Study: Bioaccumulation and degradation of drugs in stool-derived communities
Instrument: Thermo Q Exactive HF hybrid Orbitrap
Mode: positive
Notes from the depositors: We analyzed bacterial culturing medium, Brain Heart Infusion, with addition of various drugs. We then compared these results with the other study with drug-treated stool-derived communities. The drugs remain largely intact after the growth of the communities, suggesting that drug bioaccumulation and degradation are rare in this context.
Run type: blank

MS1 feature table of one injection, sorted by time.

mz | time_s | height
208.1909 | 219 | 4.4e4
132.0925 | 219 | 4.2e4
199.9881 | 219 | 3.6e4
98.0968 | 219 | 3.4e4
107.0495 | 219 | 3.2e4
289.9804 | 219 | 3.2e4
232.9612 | 219 | 3.0e4
126.0915 | 219 | 4.3e4
119.0855 | 219 | 4.2e4
327.0784 | 219 | 4.1e4
207.1592 | 219 | 4.0e4
587.5487 | 220 | 8.8e4
140.1071 | 220 | 3.9e4
202.1439 | 220 | 3.7e4
566.5703 | 220 | 1.8e5
163.1298 | 220 | 9.9e4
167.1067 | 220 | 4.8e4
163.0946 | 220 | 4.1e4
213.1483 | 220 | 3.1e4
236.1128 | 220 | 3.1e4
152.1281 | 220 | 4.2e4
229.9067 | 220 | 3.8e4
213.1135 | 220 | 3.3e4
252.1810 | 220 | 3.2e4
197.1674 | 221 | 6.3e4
385.9573 | 221 | 4.9e4
165.0911 | 221 | 3.7e4
154.1226 | 221 | 3.5e4
278.9075 | 221 | 2.8e4
588.5520 | 221 | 4.1e4
131.9745 | 221 | 3.0e4
213.1236 | 222 | 3.7e4
214.0802 | 223 | 2.5e5
196.1558 | 223 | 4.9e4
232.1139 | 223 | 3.5e4
196.1871 | 223 | 4.1e4
252.9726 | 223 | 4.0e4
198.1492 | 223 | 4.0e4
215.1390 | 223 | 3.5e4
196.9417 | 223 | 3.9e4
226.0123 | 223 | 3.6e4
133.0609 | 223 | 3.3e4
198.1768 | 224 | 1.4e5
433.3311 | 224 | 3.6e4
84.0812 | 225 | 6.4e5
142.0501 | 225 | 4.4e4
88.1125 | 225 | 7.6e5
148.1122 | 225 | 3.4e4
267.1718 | 225 | 3.0e4
195.4023 | 225 | 2.9e4
133.1082 | 225 | 2.9e4
336.9231 | 226 | 3.8e4
206.0669 | 226 | 3.8e4
132.1112 | 226 | 3.5e4
313.8892 | 226 | 4.3e4
110.0716 | 226 | 4.1e4
261.1098 | 226 | 4.0e4
153.0659 | 226 | 3.0e4
